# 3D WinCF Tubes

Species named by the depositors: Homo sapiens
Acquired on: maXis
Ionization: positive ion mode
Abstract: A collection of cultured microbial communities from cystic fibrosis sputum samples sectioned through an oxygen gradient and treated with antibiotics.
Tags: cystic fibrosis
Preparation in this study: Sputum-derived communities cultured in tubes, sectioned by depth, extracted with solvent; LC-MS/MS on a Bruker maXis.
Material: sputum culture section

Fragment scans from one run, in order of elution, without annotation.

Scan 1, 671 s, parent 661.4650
m/z = 661.469, 659.561, 659.504, 658.507, 601.438, 550.343, 549.340, 478.327, 477.314, 308.159
Abund = 100.00, 7.68, 7.48, 9.37, 8.07, 10.67, 15.55, 12.56, 12.66, 7.68

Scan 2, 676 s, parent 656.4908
m/z = 656.487, 544.360, 478.318, 477.318, 319.193, 295.160, 288.234, 225.073, 197.080, 179.067
Abund = 100.00, 29.27, 13.56, 17.83, 11.18, 13.44, 13.82, 47.61, 23.12, 13.06

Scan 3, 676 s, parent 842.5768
m/z = 842.573, 840.610, 783.555, 364.172, 346.165, 308.150, 300.160, 269.096, 124.083, 118.080
Abund = 100.00, 10.44, 8.81, 21.37, 23.61, 20.57, 9.63, 15.30, 10.84, 12.16

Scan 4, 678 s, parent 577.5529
m/z = 577.553, 575.537, 536.476, 414.296, 385.069, 296.247, 295.244, 282.339, 252.214, 210.953
Abund = 100.00, 10.94, 6.58, 5.36, 5.08, 4.93, 12.45, 5.44, 5.80, 5.15

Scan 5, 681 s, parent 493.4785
m/z = 493.479, 474.574, 383.334, 382.337, 381.331, 363.869, 357.210, 270.189, 269.184, 264.727
Abund = 100.00, 7.39, 12.13, 17.43, 69.04, 7.95, 7.53, 7.67, 53.56, 9.20

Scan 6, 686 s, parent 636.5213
m/z = 282.130, 265.129, 264.119, 226.080, 225.073, 207.062, 190.120, 189.052, 179.069, 161.057
Abund = 10.90, 11.51, 16.04, 18.77, 100.00, 22.20, 14.12, 10.60, 22.09, 25.73

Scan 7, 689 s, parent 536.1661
m/z = 327.963, 300.062, 299.062, 283.043, 282.275, 281.290, 281.050, 167.049, 149.042, 147.062
Abund = 27.86, 57.91, 100.00, 24.85, 31.47, 24.45, 43.90, 33.06, 32.47, 27.86

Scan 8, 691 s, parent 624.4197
m/z = 608.392, 607.399, 552.335, 551.325, 496.272, 495.270, 440.229, 439.206, 351.206, 99.074
Abund = 17.83, 15.70, 17.64, 44.78, 25.20, 100.00, 20.35, 28.10, 15.50, 14.73

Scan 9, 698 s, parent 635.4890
m/z = 635.486, 633.504, 633.414, 353.238, 264.122, 248.165, 244.089, 225.073, 207.091, 97.057
Abund = 100.00, 12.16, 9.76, 13.70, 9.25, 10.10, 11.13, 11.47, 11.47, 10.10

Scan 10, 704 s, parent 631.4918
m/z = 631.498, 587.439, 575.422, 474.326, 418.257, 355.267, 313.278, 253.137, 181.135, 89.103
Abund = 100.00, 14.18, 22.60, 14.90, 16.35, 15.38, 22.60, 15.87, 14.66, 13.70

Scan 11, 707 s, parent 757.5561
m/z = 757.559, 644.413, 355.073, 320.146, 302.138, 253.064, 210.079, 184.071, 149.041, 97.058
Abund = 100.00, 22.00, 22.29, 64.59, 32.87, 35.44, 24.58, 88.31, 36.01, 22.29

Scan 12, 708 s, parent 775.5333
m/z = 775.533, 773.694, 773.589, 773.546, 685.786, 452.270, 265.071, 221.079, 191.136, 184.070
Abund = 100.00, 12.18, 13.20, 13.37, 11.00, 11.00, 29.61, 16.08, 12.01, 16.42

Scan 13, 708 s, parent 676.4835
m/z = 676.485, 672.522, 615.490, 564.362, 563.358, 421.205, 231.161, 215.143, 214.109, 87.037
Abund = 100.00, 20.98, 25.53, 29.49, 34.65, 20.37, 27.36, 23.41, 24.01, 20.67

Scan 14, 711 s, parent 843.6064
m/z = 843.603, 762.608, 576.488, 563.224, 476.301, 358.094, 353.121, 291.113, 181.041, 149.061
Abund = 100.00, 15.52, 16.89, 23.84, 15.05, 16.20, 15.05, 17.36, 16.66, 18.98

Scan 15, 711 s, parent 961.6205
m/z = 961.623, 959.667, 958.664, 708.496, 424.198, 410.186, 406.180, 349.125, 322.138, 87.041
Abund = 100.00, 64.60, 61.82, 14.48, 18.16, 14.26, 15.64, 23.91, 14.71, 14.48

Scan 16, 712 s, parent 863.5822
m/z = 863.583, 861.571, 521.406, 436.232, 362.154, 351.105, 333.106, 311.115, 265.188, 237.110
Abund = 96.53, 100.00, 13.28, 10.53, 19.34, 20.63, 11.83, 19.34, 11.40, 10.68

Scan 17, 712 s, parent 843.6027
m/z = 843.609, 840.607, 783.569, 775.534, 761.591, 708.073, 582.378, 576.511, 391.207, 184.072
Abund = 100.00, 11.53, 23.93, 13.94, 15.32, 11.19, 12.39, 10.67, 10.67, 12.73

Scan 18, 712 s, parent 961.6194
m/z = 961.625, 959.660, 958.661, 957.644, 902.604, 462.238, 418.188, 369.151, 297.024, 135.043
Abund = 100.00, 47.51, 53.17, 22.28, 13.64, 17.27, 13.40, 14.55, 13.64, 15.00

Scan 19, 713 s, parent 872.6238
m/z = 872.621, 870.600, 868.657, 810.588, 397.191, 377.203, 366.124, 362.162, 341.152, 306.162
Abund = 100.00, 76.76, 15.34, 15.11, 31.42, 15.11, 17.75, 29.49, 15.83, 15.11

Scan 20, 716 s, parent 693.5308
m/z = 693.529, 691.529, 691.451, 623.388, 576.510, 575.500, 568.338, 456.191, 280.259, 227.196
Abund = 100.00, 12.10, 14.22, 25.42, 11.65, 11.80, 13.92, 13.32, 10.14, 10.28

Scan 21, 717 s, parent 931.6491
m/z = 931.650, 929.700, 929.647, 928.696, 927.662, 762.507, 477.319, 453.245, 323.113, 262.181
Abund = 100.00, 35.35, 59.47, 28.22, 22.19, 19.73, 21.64, 24.93, 36.45, 21.09

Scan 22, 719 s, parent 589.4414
m/z = 589.442, 587.416, 569.407, 475.317, 284.195, 283.191, 265.176, 201.156, 199.147, 139.074
Abund = 100.00, 28.61, 20.28, 21.40, 20.50, 26.59, 36.47, 20.95, 22.74, 23.19

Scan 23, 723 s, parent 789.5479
m/z = 789.547, 786.586, 729.535, 394.181, 377.181, 244.092, 216.983, 185.067, 184.074, 107.047
Abund = 100.00, 35.77, 26.93, 26.93, 25.39, 25.39, 28.47, 25.78, 49.22, 27.32

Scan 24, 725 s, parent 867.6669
m/z = 436.229, 397.187, 380.169, 379.171, 362.158, 360.144, 323.111, 311.109, 305.101, 287.086
Abund = 41.43, 24.45, 38.77, 25.46, 35.13, 12.50, 100.00, 12.68, 18.15, 14.50

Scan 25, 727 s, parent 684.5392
m/z = 351.180, 295.118, 257.062, 249.116, 239.052, 221.038, 177.052, 167.076, 149.055, 125.023
Abund = 24.96, 21.91, 22.42, 14.39, 100.00, 37.33, 15.67, 15.92, 18.60, 15.67

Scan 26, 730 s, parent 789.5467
m/z = 789.547, 787.590, 786.587, 729.530, 678.448, 677.414, 297.093, 279.083, 235.094, 184.071
Abund = 100.00, 10.10, 13.27, 5.93, 6.32, 4.48, 4.43, 10.10, 5.40, 8.04

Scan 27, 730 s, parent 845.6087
m/z = 845.610, 843.606, 842.638, 734.487, 671.452, 619.480, 499.341, 369.221, 280.087, 162.047
Abund = 100.00, 52.00, 18.35, 19.53, 17.18, 14.59, 14.59, 16.24, 18.12, 16.00

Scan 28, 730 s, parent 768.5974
m/z = 610.463, 554.407, 424.267, 350.195, 335.141, 312.143, 267.085, 210.071, 198.969, 195.001
Abund = 32.42, 50.15, 30.64, 30.64, 50.73, 48.66, 35.42, 35.42, 30.03, 100.00

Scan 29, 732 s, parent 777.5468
m/z = 777.548, 775.532, 773.577, 339.287, 336.138, 334.124, 316.111, 267.087, 265.068, 249.072
Abund = 92.58, 100.00, 29.00, 24.28, 25.32, 30.66, 20.58, 48.97, 20.17, 25.32

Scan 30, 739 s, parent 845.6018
m/z = 845.604, 843.700, 843.597, 842.641, 789.534, 783.580, 774.564, 372.172, 279.078, 235.090
Abund = 49.22, 16.13, 100.00, 26.42, 15.10, 19.38, 16.98, 13.21, 16.47, 18.36

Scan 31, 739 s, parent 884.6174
m/z = 884.614, 448.228, 379.092, 353.162, 307.075, 297.099, 279.078, 235.090, 234.018, 118.077
Abund = 100.00, 11.55, 11.66, 21.07, 8.93, 14.17, 15.48, 8.45, 8.45, 8.93

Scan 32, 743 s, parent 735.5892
m/z = 735.589, 522.397, 521.396, 409.270, 392.263, 391.312, 391.260, 279.130, 164.004, 120.961
Abund = 42.46, 39.94, 89.94, 57.23, 34.40, 22.14, 100.00, 31.03, 40.94, 31.71

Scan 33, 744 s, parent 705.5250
m/z = 705.521, 703.502, 594.417, 564.506, 563.494, 359.287, 327.214, 236.869, 184.070, 95.081
Abund = 24.66, 17.92, 11.64, 11.79, 47.02, 12.25, 10.87, 11.33, 100.00, 14.25

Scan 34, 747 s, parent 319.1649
m/z = 319.162, 317.198, 302.143, 292.182, 237.111, 236.097, 213.109, 206.185, 150.059, 107.051
Abund = 100.00, 15.45, 16.30, 19.10, 26.98, 22.19, 56.45, 17.70, 14.89, 18.26

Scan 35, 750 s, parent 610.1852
m/z = 418.994, 415.034, 357.067, 356.072, 355.069, 299.063, 286.003, 285.012, 239.092, 221.085
Abund = 28.10, 36.62, 49.44, 98.19, 100.00, 36.18, 22.92, 36.40, 66.94, 45.85

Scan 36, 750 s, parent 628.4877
m/z = 562.504, 561.505, 560.505, 552.161, 480.912, 358.181, 234.115, 176.069, 127.142, 115.072
Abund = 14.56, 32.15, 100.00, 9.75, 9.06, 7.69, 10.44, 8.79, 8.93, 8.51

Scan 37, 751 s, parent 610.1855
m/z = 357.069, 356.072, 355.070, 300.063, 299.060, 285.009, 281.051, 239.094, 221.081, 149.040
Abund = 24.48, 41.80, 100.00, 19.27, 43.04, 43.82, 20.59, 22.38, 23.85, 17.18

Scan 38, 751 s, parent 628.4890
m/z = 562.505, 561.506, 560.502, 496.836, 397.472, 358.061, 313.270, 263.227, 161.130, 95.077
Abund = 10.81, 35.21, 100.00, 5.25, 4.77, 5.17, 5.72, 5.09, 5.09, 9.06

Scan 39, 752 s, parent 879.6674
m/z = 877.597, 876.595, 875.591, 449.239, 448.232, 392.170, 375.158, 374.161, 356.148, 323.115
Abund = 22.97, 30.93, 18.99, 24.19, 43.48, 39.06, 18.84, 100.00, 15.00, 19.45

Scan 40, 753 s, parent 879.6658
m/z = 876.600, 875.592, 504.296, 448.233, 430.214, 392.171, 375.162, 374.159, 330.169, 323.112
Abund = 31.81, 34.42, 27.88, 48.14, 22.01, 52.29, 23.10, 100.00, 23.10, 30.27

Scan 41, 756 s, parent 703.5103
m/z = 703.511, 639.491, 592.386, 591.390, 563.508, 561.505, 325.201, 279.196, 185.074, 184.071
Abund = 100.00, 6.98, 10.99, 12.93, 7.54, 6.58, 6.66, 12.36, 14.84, 34.52

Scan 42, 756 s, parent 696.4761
m/z = 694.626, 562.511, 561.503, 560.503, 327.141, 309.130, 253.071, 209.080, 207.064, 163.075
Abund = 12.55, 17.74, 37.87, 100.00, 6.04, 13.48, 25.56, 6.43, 7.67, 9.68

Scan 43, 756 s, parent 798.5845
m/z = 798.584, 751.197, 561.500, 560.501, 478.469, 305.161, 289.180, 257.148, 137.103, 120.982
Abund = 100.00, 10.77, 10.93, 55.81, 12.89, 12.07, 12.89, 10.28, 10.11, 9.79

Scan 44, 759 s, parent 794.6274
m/z = 792.555, 791.553, 790.552, 560.498, 404.204, 349.142, 348.141, 297.095, 280.086, 279.081
Abund = 56.59, 75.44, 100.00, 19.85, 38.28, 21.13, 53.91, 19.34, 21.39, 31.25

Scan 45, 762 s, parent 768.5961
m/z = 704.511, 703.507, 575.510, 554.400, 425.262, 424.276, 350.195, 279.080, 195.000, 85.068
Abund = 34.62, 70.90, 17.03, 21.79, 18.49, 26.00, 28.39, 21.79, 100.00, 18.13

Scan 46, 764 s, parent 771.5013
m/z = 769.498, 705.524, 704.511, 703.510, 575.505, 442.282, 310.144, 253.066, 194.999, 89.100
Abund = 14.11, 29.13, 60.11, 100.00, 11.83, 12.45, 11.68, 13.66, 60.69, 13.20

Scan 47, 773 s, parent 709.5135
m/z = 706.519, 705.518, 664.457, 663.453, 608.388, 607.392, 552.329, 551.328, 496.266, 495.265
Abund = 64.45, 70.56, 31.03, 85.79, 29.13, 100.00, 48.00, 63.43, 26.17, 46.63

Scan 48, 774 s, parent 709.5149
m/z = 706.522, 705.512, 664.454, 663.454, 608.395, 607.390, 552.335, 551.329, 496.270, 495.264
Abund = 45.95, 37.06, 52.20, 100.00, 43.95, 64.94, 30.79, 66.94, 38.43, 48.10

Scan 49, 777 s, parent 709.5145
m/z = 706.548, 664.457, 663.454, 609.396, 608.391, 607.390, 552.330, 551.328, 496.264, 495.265
Abund = 10.22, 62.60, 75.34, 19.27, 38.38, 100.00, 36.47, 83.01, 10.98, 79.64

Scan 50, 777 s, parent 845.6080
m/z = 845.605, 842.653, 298.097, 297.095, 291.734, 279.081, 186.096, 184.107, 181.110, 180.113
Abund = 100.00, 14.47, 19.64, 15.89, 13.75, 18.93, 20.36, 17.50, 16.08, 22.68

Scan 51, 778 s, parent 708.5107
m/z = 705.521, 664.458, 663.453, 608.394, 607.393, 552.332, 551.327, 496.280, 495.262, 184.073
Abund = 20.18, 45.36, 100.00, 37.82, 91.80, 26.37, 88.18, 14.82, 62.11, 18.99

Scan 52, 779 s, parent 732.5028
m/z = 689.446, 688.445, 687.443, 686.431, 663.453, 617.514, 608.400, 591.538, 589.525, 495.268
Abund = 17.60, 60.55, 100.00, 19.58, 22.91, 13.35, 20.94, 14.56, 11.54, 23.36

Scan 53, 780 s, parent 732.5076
m/z = 689.453, 688.444, 687.440, 686.436, 608.393, 607.402, 589.522, 552.320, 551.331, 111.111
Abund = 21.74, 20.72, 100.00, 34.77, 18.32, 13.53, 18.15, 21.92, 14.72, 12.50

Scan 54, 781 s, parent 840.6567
m/z = 685.439, 298.096, 297.098, 279.088, 181.092, 180.112, 178.125, 177.105, 176.118, 173.077
Abund = 28.71, 39.36, 100.00, 58.40, 20.30, 49.76, 27.98, 36.13, 31.18, 23.02

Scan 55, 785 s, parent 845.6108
m/z = 845.608, 842.662, 831.583, 785.588, 409.221, 298.104, 297.094, 279.086, 251.087, 184.106
Abund = 100.00, 6.92, 6.70, 6.70, 7.56, 10.99, 37.16, 28.47, 6.49, 6.70

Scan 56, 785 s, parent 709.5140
m/z = 665.458, 664.460, 663.451, 608.391, 607.390, 553.329, 552.331, 551.331, 496.270, 495.268
Abund = 10.22, 32.40, 60.40, 32.81, 100.00, 9.64, 26.42, 72.27, 17.03, 39.87
